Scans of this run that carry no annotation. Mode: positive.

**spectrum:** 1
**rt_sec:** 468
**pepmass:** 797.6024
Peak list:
(438.2997,1.00)
(266.2852,0.31)
(504.3450,0.26)
(439.3011,0.23)
(445.2725,0.12)
(284.2992,0.08)
(502.3222,0.08)
(267.2907,0.07)
(420.2845,0.06)
(440.3070,0.05)
(104.1051,0.03)
(795.5151,0.02)
(364.2620,0.02)
(443.2601,0.02)
END

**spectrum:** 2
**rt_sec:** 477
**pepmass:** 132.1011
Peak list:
(132.1019,1.00)
(86.0953,0.96)
(103.0957,0.12)
(87.0970,0.08)
(93.0161,0.06)
(85.9811,0.04)
END

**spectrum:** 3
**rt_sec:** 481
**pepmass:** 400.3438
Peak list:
(400.3445,1.00)
(85.0267,0.21)
(341.2695,0.05)
(144.1015,0.04)
(264.2704,0.02)
(299.1608,0.02)
(382.3292,0.01)
(239.2377,0.01)
(342.2774,0.01)
(280.2598,0.01)
(123.1149,0.01)
(175.1546,0.01)
(364.2672,0.01)
(221.2166,0.01)
END

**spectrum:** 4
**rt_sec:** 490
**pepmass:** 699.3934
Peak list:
(699.3929,1.00)
(697.5210,0.70)
(497.2718,0.08)
(295.1457,0.06)
(225.1074,0.05)
(696.4726,0.04)
(696.5071,0.03)
(427.2303,0.03)
(611.3448,0.03)
(363.2516,0.03)
(612.3458,0.03)
(695.4875,0.03)
(661.4225,0.02)
(123.1116,0.02)
END

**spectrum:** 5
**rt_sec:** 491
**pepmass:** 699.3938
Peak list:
(697.5244,1.00)
(699.3961,0.99)
(427.2389,0.05)
(696.4326,0.04)
(295.1528,0.04)
(696.4987,0.04)
(225.1084,0.04)
(497.2688,0.04)
(409.2275,0.03)
(644.4550,0.03)
(355.2411,0.02)
(361.2400,0.02)
(459.2755,0.02)
(201.1724,0.02)
END

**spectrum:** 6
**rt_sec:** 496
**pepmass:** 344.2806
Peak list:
(264.2714,1.00)
(326.2724,0.94)
(344.2827,0.80)
(76.0370,0.65)
(324.2929,0.48)
(327.2750,0.45)
(265.2773,0.44)
(279.2336,0.31)
(306.2769,0.30)
(252.2698,0.26)
(307.2801,0.18)
(324.3327,0.17)
(119.0833,0.17)
(325.2906,0.17)
END

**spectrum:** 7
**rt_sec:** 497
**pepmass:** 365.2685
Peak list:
(365.2684,1.00)
(363.2533,0.30)
(345.3251,0.16)
(363.3376,0.14)
(363.2163,0.13)
(346.3350,0.04)
(123.0455,0.04)
(345.2863,0.04)
(150.1137,0.04)
(149.1081,0.03)
(83.0833,0.02)
(95.0866,0.02)
(163.1197,0.02)
(273.1873,0.02)
END

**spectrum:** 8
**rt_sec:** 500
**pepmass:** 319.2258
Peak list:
(319.2264,1.00)
(306.1889,0.10)
(275.1787,0.07)
(165.0348,0.06)
(298.1695,0.06)
(123.0766,0.06)
(265.1593,0.06)
(97.9955,0.06)
(184.0747,0.06)
(226.1216,0.06)
(286.1739,0.05)
(180.1199,0.05)
(301.2922,0.05)
(142.9855,0.05)
END

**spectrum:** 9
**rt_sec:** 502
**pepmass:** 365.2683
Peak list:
(365.2679,1.00)
(363.2513,0.22)
(123.0438,0.04)
(363.3402,0.03)
(307.2592,0.03)
(345.2743,0.02)
(346.3152,0.02)
(88.1096,0.02)
(135.1203,0.02)
(149.1082,0.02)
(153.0700,0.02)
(319.1943,0.02)
(131.0875,0.01)
(347.3444,0.01)
END

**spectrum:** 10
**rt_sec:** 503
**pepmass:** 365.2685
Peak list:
(365.2671,1.00)
(363.2531,0.45)
(363.3440,0.05)
(363.2115,0.04)
(307.2648,0.03)
(149.1097,0.03)
(263.1626,0.03)
(347.3535,0.03)
(345.3246,0.02)
(123.0453,0.02)
(279.1949,0.02)
(183.1195,0.02)
(184.1221,0.02)
(137.1040,0.02)
END

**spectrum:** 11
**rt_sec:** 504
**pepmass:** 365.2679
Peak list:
(363.2502,1.00)
(365.2680,0.86)
(123.0441,0.09)
(363.3397,0.06)
(345.3264,0.05)
(345.2752,0.04)
(137.0585,0.04)
(149.0604,0.03)
(224.1398,0.03)
(163.0737,0.02)
(149.1064,0.02)
(211.1438,0.02)
END

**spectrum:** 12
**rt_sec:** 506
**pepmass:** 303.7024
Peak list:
(292.1934,1.00)
(292.6941,0.48)
(260.1737,0.19)
(293.1991,0.18)
(242.1660,0.13)
(131.0890,0.11)
(97.9920,0.11)
(289.6966,0.11)
(159.1155,0.11)
(281.1835,0.09)
(215.1811,0.09)
(149.1309,0.09)
(211.2131,0.08)
(113.0631,0.08)
END

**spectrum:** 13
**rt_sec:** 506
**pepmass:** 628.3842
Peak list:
(544.3422,1.00)
(628.3850,0.92)
(592.3588,0.37)
(188.0899,0.33)
(610.3770,0.31)
(122.0588,0.24)
(546.3597,0.23)
(152.0699,0.20)
(574.3481,0.18)
(545.3512,0.17)
(276.0660,0.17)
(206.1008,0.16)
(593.3701,0.14)
(625.2706,0.14)
END

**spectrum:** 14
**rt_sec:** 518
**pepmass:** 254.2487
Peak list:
(254.2507,1.00)
(219.2091,0.16)
(114.0874,0.11)
(135.1160,0.11)
(236.1564,0.10)
(85.0646,0.10)
(125.0960,0.10)
(174.1243,0.10)
(207.1146,0.10)
(184.1720,0.10)
(142.1238,0.09)
(220.2221,0.09)
(154.9404,0.09)
(205.8895,0.08)
END

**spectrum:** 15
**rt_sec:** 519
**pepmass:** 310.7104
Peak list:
(292.2659,1.00)
(240.1633,0.96)
(299.2043,0.95)
(299.7040,0.85)
(249.1692,0.46)
(287.6945,0.46)
(300.2011,0.29)
(231.1607,0.27)
(293.2705,0.26)
(264.2654,0.18)
(258.1749,0.18)
(308.2018,0.16)
(201.1650,0.14)
(309.1898,0.12)
END

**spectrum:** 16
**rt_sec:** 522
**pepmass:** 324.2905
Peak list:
(324.2926,1.00)
(322.3289,0.49)
(186.2259,0.29)
(284.2979,0.28)
(266.2865,0.16)
(95.0844,0.15)
(83.0841,0.13)
(308.2927,0.12)
(187.2250,0.11)
(191.1075,0.10)
(198.0118,0.10)
(305.2357,0.10)
(281.1587,0.10)
(263.2422,0.10)
END

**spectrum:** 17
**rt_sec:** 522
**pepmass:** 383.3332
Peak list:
(383.3333,1.00)
(163.1465,0.47)
(365.3201,0.42)
(233.1989,0.23)
(149.1376,0.19)
(121.1022,0.17)
(147.1157,0.17)
(366.7003,0.13)
(253.1535,0.12)
(201.1626,0.11)
(231.1343,0.11)
(381.3317,0.11)
(381.3676,0.11)
(339.2732,0.11)
END

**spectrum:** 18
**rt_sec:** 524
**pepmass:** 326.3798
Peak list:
(326.3802,1.00)
(186.2228,0.10)
(324.2905,0.02)
(184.2051,0.02)
(237.2228,0.01)
(228.1887,0.01)
(187.2298,0.01)
(77.0030,0.01)
(136.0355,0.01)
(170.0489,0.01)
(309.2774,0.01)
(174.0152,0.01)
(83.0844,0.01)
(241.9888,0.01)
END

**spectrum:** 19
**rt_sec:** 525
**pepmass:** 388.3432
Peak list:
(370.3326,1.00)
(388.3444,0.95)
(310.3120,0.68)
(292.3015,0.41)
(352.3227,0.26)
(371.3341,0.20)
(293.2888,0.18)
(311.3150,0.14)
(328.3254,0.12)
(353.3300,0.08)
(282.3199,0.06)
(334.3071,0.06)
(102.0531,0.05)
(280.3027,0.05)
END

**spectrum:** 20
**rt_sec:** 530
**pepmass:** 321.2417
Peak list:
(321.2426,1.00)
(141.9810,0.06)
(275.1980,0.05)
(129.0686,0.05)
(136.9075,0.05)
(83.0841,0.04)
(118.9653,0.03)
(219.1834,0.03)
(228.9765,0.03)
(265.2556,0.03)
(99.0782,0.03)
(250.1588,0.03)
(291.1867,0.03)
(319.2273,0.03)
END

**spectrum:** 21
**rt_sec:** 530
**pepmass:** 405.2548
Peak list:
(405.2546,1.00)
(349.1920,0.46)
(203.1189,0.18)
(188.1042,0.11)
(332.1667,0.11)
(347.1739,0.10)
(333.1649,0.10)
(334.1685,0.07)
(216.1349,0.05)
(350.1947,0.05)
(390.2306,0.05)
(335.1695,0.05)
(351.2000,0.05)
(189.1029,0.04)
END

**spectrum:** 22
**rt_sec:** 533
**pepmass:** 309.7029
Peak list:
(298.1946,1.00)
(239.1582,0.41)
(299.1965,0.33)
(298.6936,0.32)
(248.1634,0.20)
(307.2033,0.19)
(266.1713,0.15)
(201.1654,0.14)
(287.1886,0.13)
(307.7010,0.11)
(296.1889,0.10)
(286.6844,0.10)
(207.1233,0.09)
(304.7062,0.09)
END

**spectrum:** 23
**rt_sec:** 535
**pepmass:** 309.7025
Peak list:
(298.1955,1.00)
(307.1946,0.31)
(307.7033,0.28)
(298.6997,0.26)
(286.6855,0.23)
(296.1933,0.21)
(295.6971,0.20)
(240.1560,0.15)
(248.1653,0.14)
(297.6964,0.13)
(257.1687,0.13)
(97.9912,0.11)
(300.6871,0.11)
(299.1981,0.10)
END

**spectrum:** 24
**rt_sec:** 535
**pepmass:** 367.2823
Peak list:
(367.2840,1.00)
(365.2648,0.20)
(310.3078,0.06)
(352.3229,0.05)
(95.0821,0.05)
(123.0415,0.05)
(135.1150,0.05)
(311.3149,0.04)
(341.6736,0.04)
(319.2323,0.04)
(365.3207,0.04)
(185.0615,0.03)
(137.1181,0.03)
(347.3045,0.03)
END

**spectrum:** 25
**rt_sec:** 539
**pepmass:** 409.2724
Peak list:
(183.0404,1.00)
(155.0098,0.59)
(407.3319,0.19)
(98.9829,0.18)
(87.0426,0.12)
(123.1131,0.10)
(105.0360,0.10)
(283.2656,0.08)
(406.8499,0.08)
(407.2660,0.08)
(407.2997,0.08)
(111.1120,0.07)
(394.3403,0.07)
(184.0800,0.07)
END

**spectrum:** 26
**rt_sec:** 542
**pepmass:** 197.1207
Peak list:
(130.9995,1.00)
(149.0119,0.35)
(123.1157,0.25)
(167.0223,0.22)
(151.0159,0.13)
(83.0468,0.13)
(95.0832,0.13)
(193.1601,0.13)
(81.0688,0.11)
(175.1478,0.11)
(121.0892,0.10)
(119.0854,0.08)
(103.9553,0.07)
(173.0251,0.07)
END

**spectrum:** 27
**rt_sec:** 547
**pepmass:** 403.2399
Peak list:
(403.2390,1.00)
(401.2670,0.52)
(373.1926,0.14)
(188.1073,0.14)
(228.1396,0.12)
(202.1219,0.11)
(174.0914,0.06)
(369.3013,0.06)
(388.2116,0.06)
(345.1564,0.05)
(213.1125,0.05)
(359.1772,0.04)
(187.1015,0.03)
(176.1095,0.03)
END

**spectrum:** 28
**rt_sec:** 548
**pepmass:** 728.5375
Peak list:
(377.2670,1.00)
(374.2595,0.41)
(378.2723,0.23)
(374.7628,0.20)
(551.9016,0.15)
(551.3950,0.13)
(337.2054,0.09)
(552.3976,0.05)
(375.2641,0.04)
(243.1441,0.03)
(206.1254,0.03)
(197.1188,0.03)
(319.1950,0.02)
(338.2076,0.02)
END

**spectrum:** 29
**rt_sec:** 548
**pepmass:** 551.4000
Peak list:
(374.2596,1.00)
(374.7623,0.49)
(337.2043,0.18)
(197.1226,0.15)
(375.2654,0.13)
(319.1930,0.08)
(112.0264,0.07)
(551.3998,0.07)
(131.0013,0.07)
(206.1249,0.06)
(243.1452,0.05)
(149.0125,0.05)
(263.2408,0.05)
(549.3936,0.04)
END

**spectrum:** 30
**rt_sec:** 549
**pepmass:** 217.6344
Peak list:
(197.1198,1.00)
(206.1279,0.90)
(149.0130,0.76)
(131.0022,0.41)
(167.0256,0.37)
(95.0841,0.15)
(81.0683,0.14)
(93.0670,0.14)
(137.1319,0.14)
(135.1138,0.13)
(116.9868,0.09)
(137.0232,0.09)
(134.1105,0.09)
(105.0626,0.09)
END

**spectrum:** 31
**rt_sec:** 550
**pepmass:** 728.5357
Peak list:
(377.2674,1.00)
(374.2591,0.31)
(551.3990,0.20)
(378.2702,0.20)
(551.8992,0.15)
(374.7620,0.15)
(337.2061,0.08)
(552.4012,0.06)
(375.2614,0.04)
(319.1945,0.03)
(131.0006,0.02)
END

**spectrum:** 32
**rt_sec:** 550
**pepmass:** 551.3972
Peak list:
(374.2589,1.00)
(374.7615,0.30)
(337.2063,0.28)
(197.1206,0.15)
(319.1985,0.12)
(551.3941,0.10)
(375.2657,0.07)
(206.1250,0.06)
(243.1453,0.05)
(338.2083,0.05)
(263.2400,0.04)
(145.0831,0.04)
(355.2098,0.04)
(149.0129,0.04)
END

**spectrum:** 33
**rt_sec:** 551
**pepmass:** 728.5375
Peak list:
(377.2666,1.00)
(374.2596,0.41)
(551.3972,0.24)
(378.2702,0.18)
(374.7601,0.18)
(551.8990,0.16)
(337.2051,0.07)
(552.4014,0.05)
(375.2633,0.05)
(319.1957,0.04)
(197.1198,0.03)
(131.0014,0.02)
(243.1439,0.02)
END

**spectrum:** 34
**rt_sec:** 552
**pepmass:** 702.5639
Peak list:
(348.2881,1.00)
(377.2672,0.55)
(349.2912,0.20)
(378.2716,0.11)
(350.2938,0.03)
(347.1945,0.02)
(699.4448,0.02)
END

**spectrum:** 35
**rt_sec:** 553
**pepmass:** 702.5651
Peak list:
(348.2883,1.00)
(377.2671,0.44)
(349.2914,0.24)
(378.2722,0.07)
(363.2523,0.03)
(347.2574,0.02)
END

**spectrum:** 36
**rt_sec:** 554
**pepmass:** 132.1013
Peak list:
(86.0950,1.00)
(132.1022,0.82)
(114.9660,0.04)
END

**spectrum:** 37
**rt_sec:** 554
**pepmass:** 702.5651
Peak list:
(348.2882,1.00)
(377.2661,0.43)
(349.2917,0.16)
(378.2723,0.11)
(347.2575,0.05)
(363.2522,0.03)
(350.2943,0.03)
END

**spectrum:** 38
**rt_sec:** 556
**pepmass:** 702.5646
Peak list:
(348.2897,1.00)
(377.2673,0.50)
(349.2921,0.23)
(378.2722,0.10)
(347.2586,0.09)
(350.2878,0.03)
(700.4396,0.03)
END

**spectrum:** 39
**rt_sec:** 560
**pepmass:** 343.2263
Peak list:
(343.2279,1.00)
(324.2906,0.08)
(341.2718,0.07)
(282.2773,0.07)
(173.1307,0.05)
(93.0668,0.05)
(132.1064,0.05)
(243.2125,0.05)
(151.1192,0.04)
(199.1415,0.04)
(289.1399,0.04)
(291.1344,0.04)
(250.2195,0.04)
(253.1911,0.04)
END

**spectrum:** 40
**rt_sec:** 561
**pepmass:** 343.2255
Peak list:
(343.2252,1.00)
(277.2105,0.10)
(86.0971,0.10)
(341.1868,0.07)
(324.7519,0.07)
(313.3092,0.06)
(282.2848,0.06)
(324.2872,0.06)
(259.2092,0.06)
(173.1264,0.05)
(145.0997,0.05)
(160.1345,0.05)
(137.1268,0.05)
(300.2911,0.05)
END

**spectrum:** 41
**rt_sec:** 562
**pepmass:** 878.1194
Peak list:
(585.4156,1.00)
(441.3738,0.66)
(423.3628,0.52)
(586.4171,0.28)
(442.3765,0.27)
(145.0488,0.25)
(217.1945,0.22)
(585.9213,0.21)
(424.3688,0.19)
(205.1949,0.13)
(175.1492,0.12)
(203.1801,0.10)
(405.3559,0.10)
(161.1313,0.07)
END

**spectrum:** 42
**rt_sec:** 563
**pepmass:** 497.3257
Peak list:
(155.0099,1.00)
(497.3279,0.82)
(229.0471,0.58)
(173.0222,0.32)
(98.9839,0.17)
(423.2886,0.14)
(156.0137,0.09)
(83.0837,0.07)
(494.3916,0.06)
(495.3117,0.05)
(325.3078,0.04)
(85.0990,0.03)
(249.2599,0.03)
(494.3142,0.03)
END

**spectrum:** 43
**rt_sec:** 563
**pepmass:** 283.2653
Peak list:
(283.2673,1.00)
(219.2100,0.53)
(135.1178,0.49)
(149.1361,0.29)
(95.0826,0.25)
(81.0654,0.22)
(154.8478,0.22)
(190.1700,0.21)
(83.0831,0.19)
(127.0433,0.18)
(139.1149,0.18)
(165.1657,0.16)
(187.1291,0.16)
(82.0738,0.16)
END

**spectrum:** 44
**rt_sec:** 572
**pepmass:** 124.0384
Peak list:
(124.0399,1.00)
(83.0635,0.06)
(82.0566,0.04)
END

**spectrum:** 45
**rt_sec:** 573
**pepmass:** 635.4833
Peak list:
(635.4857,1.00)
(633.4711,0.99)
(337.2385,0.18)
(632.4685,0.08)
(338.2455,0.07)
(173.1273,0.05)
(335.2159,0.03)
(295.1760,0.03)
(449.2590,0.03)
(262.2566,0.03)
(345.2360,0.03)
(311.2642,0.03)
(321.2391,0.03)
(588.4530,0.03)
END

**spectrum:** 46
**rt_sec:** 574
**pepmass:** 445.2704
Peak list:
(445.2722,1.00)
(443.3150,0.64)
(443.3522,0.36)
(151.0793,0.05)
(165.0883,0.05)
(442.3464,0.04)
(135.1167,0.04)
(429.3688,0.04)
(264.2791,0.03)
(361.1706,0.03)
(443.4036,0.03)
(119.0848,0.03)
(176.1633,0.03)
(275.1676,0.03)
END

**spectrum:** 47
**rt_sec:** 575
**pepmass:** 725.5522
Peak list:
(725.5543,1.00)
(722.5029,0.04)
(369.2919,0.03)
(183.0421,0.02)
(443.3904,0.02)
(723.4517,0.02)
(723.5068,0.01)
(400.2380,0.01)
(721.5008,0.01)
(551.4919,0.01)
(723.1553,0.01)
(149.0940,0.01)
(267.1276,0.01)
(683.9771,0.01)
END

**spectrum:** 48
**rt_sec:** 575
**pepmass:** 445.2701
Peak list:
(445.2701,1.00)
(443.3148,0.79)
(275.1664,0.08)
(151.0755,0.06)
(317.2495,0.05)
(139.1141,0.04)
(442.3594,0.04)
(429.3663,0.04)
(426.8237,0.04)
(276.2420,0.03)
(205.0235,0.03)
(258.2499,0.03)
(163.1114,0.03)
(173.1107,0.03)
END

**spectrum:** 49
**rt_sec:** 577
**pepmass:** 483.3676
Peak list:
(483.3684,1.00)
(481.3647,0.31)
(481.3200,0.09)
(197.0804,0.07)
(391.3199,0.03)
(481.2773,0.03)
(191.1077,0.03)
(183.0442,0.03)
(349.2414,0.03)
(480.4123,0.03)
(443.3771,0.02)
(181.0905,0.02)
(384.2519,0.02)
(123.1206,0.02)
END

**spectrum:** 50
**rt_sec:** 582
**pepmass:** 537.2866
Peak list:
(537.2862,1.00)
(509.2921,0.21)
(104.1067,0.08)
(510.2976,0.07)
(422.2448,0.07)
(184.0728,0.07)
(437.2690,0.06)
(421.2389,0.06)
(407.2209,0.05)
(535.3022,0.05)
(522.2588,0.04)
(508.2447,0.03)
(436.2638,0.03)
(449.2332,0.03)
END

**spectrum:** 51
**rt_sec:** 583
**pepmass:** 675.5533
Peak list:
(349.2720,1.00)
(350.2741,0.17)
(345.2437,0.11)
(673.4626,0.05)
(346.2438,0.05)
(363.2490,0.05)
(351.2818,0.04)
(672.4559,0.04)
(353.2708,0.03)
(216.0679,0.03)
(341.2845,0.03)
(637.4977,0.02)
END

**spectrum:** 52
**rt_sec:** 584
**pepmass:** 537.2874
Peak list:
(537.2867,1.00)
(509.2935,0.18)
(104.1059,0.18)
(421.2367,0.09)
(376.2765,0.07)
(184.0740,0.07)
(510.2906,0.06)
(437.2710,0.05)
(407.2191,0.05)
(535.3096,0.04)
(145.0877,0.04)
(522.2543,0.04)
(508.2493,0.03)
(124.9998,0.03)
END

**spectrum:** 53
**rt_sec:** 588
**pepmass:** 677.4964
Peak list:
(677.4977,1.00)
(349.2724,0.21)
(675.4786,0.13)
(363.2542,0.07)
(350.2729,0.04)
(337.2348,0.04)
(339.2197,0.03)
(345.2433,0.03)
(674.4443,0.02)
(184.0735,0.02)
(674.4702,0.02)
(321.2044,0.02)
(319.1951,0.02)
(320.1994,0.02)
END

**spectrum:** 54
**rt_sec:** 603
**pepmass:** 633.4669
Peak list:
(216.0638,1.00)
(633.4691,0.90)
(198.0533,0.09)
(137.0590,0.06)
(217.0670,0.04)
(631.4579,0.03)
(631.4124,0.02)
END

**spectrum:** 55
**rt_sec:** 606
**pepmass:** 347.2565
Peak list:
(347.2580,1.00)
(345.2447,0.12)
(260.0083,0.03)
(286.2021,0.02)
(274.1185,0.02)
(135.1176,0.02)
(345.1944,0.02)
(219.0971,0.02)
(251.2050,0.02)
(333.7544,0.02)
(251.2423,0.02)
(212.8718,0.02)
(121.1033,0.02)
(189.0972,0.02)
END

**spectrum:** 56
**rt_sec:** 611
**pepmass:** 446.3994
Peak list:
(446.4021,1.00)
(429.3767,0.28)
(427.3583,0.23)
(165.0915,0.18)
(183.0414,0.13)
(428.3610,0.08)
(430.3778,0.08)
(155.0116,0.08)
(177.0941,0.07)
(137.0591,0.07)
(151.0770,0.04)
(109.1027,0.04)
(159.0794,0.03)
(149.0947,0.03)
END

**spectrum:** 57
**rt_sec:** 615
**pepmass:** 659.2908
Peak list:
(659.2875,1.00)
(339.2870,0.36)
(340.2908,0.18)
(347.2592,0.09)
(657.4654,0.07)
(656.4662,0.04)
(639.3144,0.04)
(216.0630,0.04)
(583.2432,0.03)
(341.2913,0.02)
(348.2583,0.02)
(337.0280,0.02)
(335.2727,0.02)
(348.2933,0.02)
END

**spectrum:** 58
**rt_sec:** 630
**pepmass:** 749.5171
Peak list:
(749.5191,1.00)
(365.2681,0.14)
(407.2421,0.11)
(184.0726,0.05)
(408.2417,0.04)
(746.5036,0.03)
(366.2664,0.03)
(577.5161,0.03)
(423.2998,0.03)
(418.3329,0.03)
(393.3006,0.02)
(746.5635,0.02)
(747.5059,0.02)
(351.2856,0.02)
END

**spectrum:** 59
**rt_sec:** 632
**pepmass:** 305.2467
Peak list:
(305.2437,1.00)
(303.1432,0.10)
(131.0900,0.09)
(150.9371,0.06)
(81.0615,0.06)
(212.2426,0.05)
(241.1112,0.05)
(139.1059,0.05)
(293.2031,0.05)
(91.0530,0.05)
(109.1030,0.05)
(235.1732,0.05)
(113.0591,0.05)
(123.0802,0.05)
END

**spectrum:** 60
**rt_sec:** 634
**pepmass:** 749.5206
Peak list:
(749.5199,1.00)
(435.2705,0.16)
(391.2858,0.10)
(337.2366,0.07)
(184.0732,0.05)
(392.2863,0.04)
(746.6030,0.04)
(746.5483,0.03)
(747.4811,0.03)
(746.4878,0.03)
(338.2424,0.03)
(747.6116,0.03)
(395.3091,0.02)
(577.5313,0.02)
END

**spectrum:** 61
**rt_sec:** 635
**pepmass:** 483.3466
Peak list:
(483.3455,1.00)
(481.3655,0.31)
(481.2711,0.04)
(137.0614,0.03)
(480.3492,0.02)
(83.0840,0.02)
(480.3918,0.01)
(429.2854,0.01)
(189.1367,0.01)
(286.1840,0.01)
(458.1244,0.01)
(138.0649,0.01)
(463.3621,0.01)
(89.0609,0.01)
END

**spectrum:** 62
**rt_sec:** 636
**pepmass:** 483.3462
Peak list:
(483.3473,1.00)
(481.3676,0.32)
(481.3132,0.06)
(481.2662,0.04)
(480.3548,0.04)
(313.2726,0.04)
(382.3113,0.03)
(313.9037,0.02)
(206.1501,0.02)
(295.1633,0.02)
(335.2524,0.02)
(266.2912,0.02)
(138.1225,0.02)
(373.1135,0.02)
END

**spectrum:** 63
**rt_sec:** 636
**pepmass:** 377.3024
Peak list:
(377.3062,1.00)
(361.3166,0.11)
(123.0811,0.09)
(375.2590,0.08)
(375.2193,0.07)
(199.0284,0.07)
(357.1964,0.07)
(339.1719,0.07)
(145.0981,0.07)
(75.0419,0.06)
(341.2925,0.06)
(111.0824,0.05)
(121.0761,0.05)
(200.0035,0.05)
END

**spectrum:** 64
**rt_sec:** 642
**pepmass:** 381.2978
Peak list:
(381.2950,1.00)
(339.1810,0.22)
(105.0703,0.10)
(341.1840,0.09)
(379.3037,0.09)
(357.2013,0.07)
(191.0020,0.06)
(199.0298,0.06)
(159.0121,0.06)
(336.1754,0.05)
(359.1887,0.05)
(363.3145,0.05)
(160.0196,0.05)
(177.1623,0.04)
END

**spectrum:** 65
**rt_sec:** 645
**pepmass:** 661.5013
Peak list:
(661.5006,1.00)
(337.2345,0.19)
(659.4890,0.07)
(365.2687,0.03)
(658.4595,0.03)
(347.2544,0.03)
(658.5236,0.02)
(520.4765,0.02)
(279.2376,0.02)
(321.2419,0.02)
(659.4103,0.02)
(321.2081,0.01)
(333.2040,0.01)
(337.7395,0.01)
END

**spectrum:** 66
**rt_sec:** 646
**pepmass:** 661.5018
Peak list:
(661.5010,1.00)
(337.2367,0.17)
(659.4873,0.08)
(658.4855,0.04)
(338.2426,0.04)
(365.2625,0.03)
(520.4672,0.03)
(658.4248,0.03)
(184.0748,0.02)
(348.2619,0.02)
(347.2565,0.02)
(279.2302,0.02)
(659.4332,0.02)
(524.5086,0.01)
END

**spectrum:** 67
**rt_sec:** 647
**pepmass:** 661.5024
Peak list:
(661.5017,1.00)
(337.2373,0.16)
(659.4836,0.08)
(658.4719,0.06)
(338.2390,0.06)
(520.4722,0.05)
(347.2596,0.04)
(659.4172,0.02)
(521.4747,0.02)
(365.2702,0.01)
(338.2096,0.01)
(317.2093,0.01)
(524.5076,0.01)
(658.3582,0.01)
END

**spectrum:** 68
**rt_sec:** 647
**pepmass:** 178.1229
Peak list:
(178.1243,1.00)
(119.0517,0.11)
(95.0856,0.11)
(153.9397,0.05)
END

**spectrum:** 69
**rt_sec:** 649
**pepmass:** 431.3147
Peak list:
(431.3156,1.00)
(429.3835,0.05)
(149.0998,0.04)
(86.0928,0.03)
(429.2899,0.03)
(350.9902,0.03)
(429.3167,0.03)
(376.2101,0.03)
(401.7832,0.03)
(232.1279,0.03)
(130.0926,0.03)
(227.1841,0.03)
(414.3429,0.03)
(429.3589,0.03)
END

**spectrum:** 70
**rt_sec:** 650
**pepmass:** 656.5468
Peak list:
(337.2362,1.00)
(315.2554,0.33)
(279.2327,0.31)
(297.2426,0.27)
(347.2570,0.18)
(325.2741,0.16)
(261.2226,0.12)
(316.2577,0.08)
(338.2391,0.06)
(280.2374,0.06)
(123.1148,0.06)
(307.2658,0.06)
(149.1310,0.05)
(298.2494,0.05)
END

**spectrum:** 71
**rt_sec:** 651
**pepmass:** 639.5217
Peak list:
(297.2437,1.00)
(279.2307,0.66)
(315.2529,0.65)
(307.2650,0.56)
(621.5137,0.41)
(639.5250,0.30)
(325.2731,0.28)
(261.2219,0.23)
(121.1027,0.17)
(636.5003,0.16)
(636.4330,0.14)
(637.4723,0.13)
(304.2318,0.12)
(316.2608,0.12)
END

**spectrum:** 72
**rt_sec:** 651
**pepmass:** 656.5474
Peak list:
(337.2375,1.00)
(279.2326,0.32)
(315.2531,0.30)
(297.2446,0.27)
(325.2729,0.24)
(347.2602,0.17)
(261.2199,0.09)
(316.2574,0.09)
(280.2343,0.09)
(307.2678,0.08)
(216.0633,0.07)
(338.2377,0.07)
(95.0830,0.06)
(298.2437,0.06)
END

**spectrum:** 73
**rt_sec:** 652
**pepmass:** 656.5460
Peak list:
(337.2363,1.00)
(315.2557,0.34)
(279.2348,0.25)
(347.2603,0.23)
(297.2406,0.18)
(325.2772,0.12)
(261.2216,0.10)
(109.1002,0.07)
(216.0649,0.07)
(280.2375,0.07)
(316.2534,0.07)
(326.2747,0.06)
(307.2662,0.05)
(654.4215,0.05)
END

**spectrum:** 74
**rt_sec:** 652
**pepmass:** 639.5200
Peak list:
(279.2333,1.00)
(297.2430,0.87)
(315.2548,0.56)
(325.2777,0.43)
(261.2222,0.36)
(621.5185,0.34)
(637.4358,0.22)
(637.4859,0.21)
(636.4927,0.20)
(121.1021,0.18)
(109.0998,0.17)
(161.1350,0.16)
(81.0674,0.15)
(307.2600,0.14)
END

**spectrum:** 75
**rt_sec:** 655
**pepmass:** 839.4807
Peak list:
(839.4759,1.00)
(184.0732,0.11)
(567.3091,0.08)
(837.5860,0.07)
(295.1529,0.07)
(479.2639,0.06)
(835.6609,0.06)
(837.4904,0.05)
(837.6296,0.04)
(835.5886,0.04)
(553.3039,0.03)
(836.5579,0.03)
(751.4163,0.03)
(776.5904,0.03)
END

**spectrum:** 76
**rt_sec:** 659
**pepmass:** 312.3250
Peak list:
(312.3288,1.00)
(310.3091,0.82)
(270.2790,0.17)
(237.2189,0.11)
(216.1433,0.11)
(256.2598,0.11)
(255.1497,0.10)
(170.0582,0.09)
(310.1855,0.09)
(135.1152,0.07)
(167.0110,0.06)
(257.2644,0.06)
(200.1456,0.05)
(85.0916,0.04)
END

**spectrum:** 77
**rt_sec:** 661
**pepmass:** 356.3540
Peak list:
(356.3552,1.00)
(339.3322,0.24)
(354.3170,0.20)
(160.8862,0.12)
(292.1939,0.12)
(338.3360,0.12)
(128.0960,0.11)
(208.0798,0.11)
(265.2518,0.10)
(290.2525,0.10)
(338.7262,0.10)
(207.1477,0.10)
(96.0845,0.10)
(322.3232,0.10)
END

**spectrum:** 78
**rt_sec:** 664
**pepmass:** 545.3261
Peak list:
(545.3273,1.00)
(543.3738,0.20)
(165.0919,0.19)
(298.2114,0.07)
(116.0721,0.07)
(230.1592,0.06)
(202.1298,0.04)
(418.3054,0.04)
(508.7160,0.04)
(542.4799,0.04)
(162.1048,0.04)
(165.0726,0.04)
(218.1512,0.04)
(308.2072,0.04)
END

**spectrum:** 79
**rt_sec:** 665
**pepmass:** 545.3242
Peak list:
(545.3229,1.00)
(543.3682,0.21)
(165.0901,0.18)
(116.0692,0.07)
(542.3929,0.06)
(218.1536,0.05)
(429.3728,0.05)
(543.2538,0.05)
(542.2997,0.05)
(184.0756,0.04)
(542.4730,0.04)
(528.3484,0.04)
(485.2960,0.03)
(530.4323,0.03)
END

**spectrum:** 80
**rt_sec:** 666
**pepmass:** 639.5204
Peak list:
(636.5190,1.00)
(637.5173,0.52)
(639.5177,0.50)
(277.2206,0.25)
(295.2332,0.15)
(279.2441,0.14)
(637.3940,0.13)
(93.0702,0.10)
(281.2495,0.09)
(636.4248,0.09)
(305.1720,0.09)
(341.2712,0.09)
(209.1545,0.09)
(618.5081,0.08)
END

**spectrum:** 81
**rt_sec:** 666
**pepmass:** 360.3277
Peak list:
(360.3300,1.00)
(122.0980,0.30)
(105.0687,0.19)
(123.0988,0.11)
(274.2810,0.07)
(221.2251,0.07)
(256.2635,0.06)
(119.0861,0.06)
(242.1224,0.06)
(282.2847,0.06)
(163.0792,0.05)
(208.9950,0.05)
(270.2577,0.05)
(355.1762,0.05)
END

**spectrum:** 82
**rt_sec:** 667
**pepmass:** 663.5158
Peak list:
(663.5162,1.00)
(661.5012,0.75)
(522.4899,0.37)
(337.2349,0.17)
(524.5043,0.13)
(523.4898,0.07)
(660.4866,0.06)
(252.2700,0.03)
(312.3040,0.03)
(525.5074,0.03)
(597.4143,0.02)
(338.2425,0.02)
(522.4034,0.02)
(660.5292,0.02)
END

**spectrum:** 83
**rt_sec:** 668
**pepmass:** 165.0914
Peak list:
(165.0910,1.00)
(124.0871,0.50)
(137.0973,0.17)
(148.0876,0.15)
(120.0800,0.08)
(139.1246,0.08)
(122.0690,0.08)
(149.1087,0.08)
(147.9495,0.05)
(137.0569,0.04)
(155.9670,0.04)
END

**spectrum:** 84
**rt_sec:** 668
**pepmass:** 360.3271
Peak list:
(360.3290,1.00)
(122.0953,0.23)
(105.0684,0.13)
(358.7432,0.07)
(107.0798,0.07)
(106.0693,0.05)
(330.2276,0.05)
(177.1688,0.05)
(256.2581,0.05)
(338.7847,0.05)
(171.1187,0.04)
(178.1250,0.04)
(175.9807,0.04)
(224.0729,0.04)
END

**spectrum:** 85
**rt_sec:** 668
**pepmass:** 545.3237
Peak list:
(545.3243,1.00)
(543.3640,0.19)
(165.0889,0.17)
(542.3758,0.10)
(230.1535,0.08)
(121.0993,0.06)
(117.8857,0.06)
(83.0866,0.06)
(463.1858,0.06)
(480.3429,0.06)
(279.3069,0.05)
(338.1857,0.05)
(542.5047,0.05)
(543.5206,0.05)
END

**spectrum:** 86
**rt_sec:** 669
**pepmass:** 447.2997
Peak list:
(428.3682,1.00)
(447.2963,0.93)
(427.3566,0.91)
(165.0926,0.77)
(429.3754,0.25)
(164.0826,0.24)
(427.3166,0.24)
(203.1181,0.18)
(230.1549,0.18)
(183.0394,0.17)
(175.1140,0.14)
(445.3262,0.14)
(361.1948,0.12)
(245.1615,0.12)
END

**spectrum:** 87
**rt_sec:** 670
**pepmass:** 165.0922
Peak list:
(165.0916,1.00)
(137.1025,0.10)
(120.0808,0.08)
(124.0818,0.08)
(129.9717,0.06)
(122.0690,0.05)
(132.0529,0.04)
(147.0767,0.04)
(101.9637,0.03)
(148.0889,0.03)
END

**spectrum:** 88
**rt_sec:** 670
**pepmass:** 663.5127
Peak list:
(663.5134,1.00)
(522.4885,0.77)
(661.5021,0.42)
(523.4922,0.21)
(524.5021,0.13)
(337.2315,0.09)
(660.4881,0.07)
(253.2219,0.06)
(252.2684,0.06)
(597.4207,0.05)
(175.1382,0.05)
(270.2789,0.05)
(525.5087,0.04)
(611.6180,0.03)
END

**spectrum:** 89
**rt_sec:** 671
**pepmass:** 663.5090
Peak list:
(663.5119,1.00)
(522.4865,0.98)
(661.5043,0.67)
(523.4898,0.42)
(524.5077,0.10)
(252.2693,0.09)
(660.4861,0.08)
(349.2748,0.07)
(365.2580,0.07)
(648.4440,0.07)
(184.0703,0.06)
(363.2522,0.05)
(522.4131,0.05)
(661.4006,0.05)
END

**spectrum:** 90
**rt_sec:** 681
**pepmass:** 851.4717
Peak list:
(851.4745,1.00)
(295.1518,0.14)
(480.2610,0.07)
(808.0088,0.07)
(184.0735,0.07)
(567.3243,0.06)
(849.5652,0.06)
(548.5111,0.06)
(493.2700,0.06)
(207.0990,0.05)
(479.2686,0.05)
(309.1657,0.05)
(383.1646,0.05)
(848.6896,0.05)
END

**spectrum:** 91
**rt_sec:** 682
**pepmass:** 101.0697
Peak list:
(101.0687,1.00)
(98.0069,0.21)
END

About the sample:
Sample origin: Mus musculus
Acquired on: maXis
Preparation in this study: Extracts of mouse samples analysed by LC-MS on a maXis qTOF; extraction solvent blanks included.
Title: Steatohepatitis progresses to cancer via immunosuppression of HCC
